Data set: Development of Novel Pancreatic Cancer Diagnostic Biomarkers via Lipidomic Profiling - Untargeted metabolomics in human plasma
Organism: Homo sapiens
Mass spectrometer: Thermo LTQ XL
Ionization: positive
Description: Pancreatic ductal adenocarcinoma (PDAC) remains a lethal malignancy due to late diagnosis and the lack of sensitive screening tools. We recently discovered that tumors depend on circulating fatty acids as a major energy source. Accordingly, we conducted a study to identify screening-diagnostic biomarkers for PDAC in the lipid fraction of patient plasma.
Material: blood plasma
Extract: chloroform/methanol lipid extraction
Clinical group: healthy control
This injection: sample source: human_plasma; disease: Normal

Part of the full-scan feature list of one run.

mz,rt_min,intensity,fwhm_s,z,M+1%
881.8,16.96,2.3e5,17,-,-
876.8,16.96,2.2e5,14,-,-
115.0,17.10,3.1e5,178,-,-
561.6,17.12,2.3e5,4,-,-
522.6,17.26,4.1e5,32,-,-
195.0,17.33,6.3e5,21,-,-
438.5,17.33,4.9e5,16,-,-
315.1,17.37,7.1e5,6,-,-
337.1,17.37,4.1e5,3,-,-
91.0,17.57,2.9e6,14,-,-
227.0,17.58,4.2e6,15,-,-
159.0,17.58,3.2e6,15,-,-
294.9,17.59,9.2e5,15,-,-
362.9,17.59,7.0e5,15,-,-
83.0,17.59,3.7e6,13,-,-
157.1,17.59,1.2e6,37,-,-
171.1,17.64,4.9e5,136,-,-
220.9,17.71,3.4e5,5,-,-
259.2,17.75,2.4e6,15,-,-
152.9,17.76,4.9e5,5,-,-
205.1,17.81,1.5e7,7,1,7
145.0,17.81,1.3e7,7,-,-
189.1,17.81,1.1e7,6,1,12
177.0,17.81,1.5e6,5,-,-
275.0,17.81,1.2e6,6,-,-
129.0,17.82,2.4e6,5,-,-
161.1,17.82,2.1e6,5,-,-
152.9,17.93,4.8e5,18,-,-
199.2,18.21,4.0e5,13,-,-
161.0,18.21,3.5e5,19,-,-
62.1,18.22,3.9e5,17,-,-
121.1,18.57,3.2e7,65,-,-
121.1,18.70,3.0e7,3,-,-
191.0,18.73,3.5e5,3,-,-
121.1,19.15,3.2e7,28,-,-
121.1,19.23,3.2e7,11,-,-
185.1,19.32,4.2e5,89,-,-
191.0,19.34,3.6e5,44,-,-
121.1,19.46,3.2e7,11,-,-
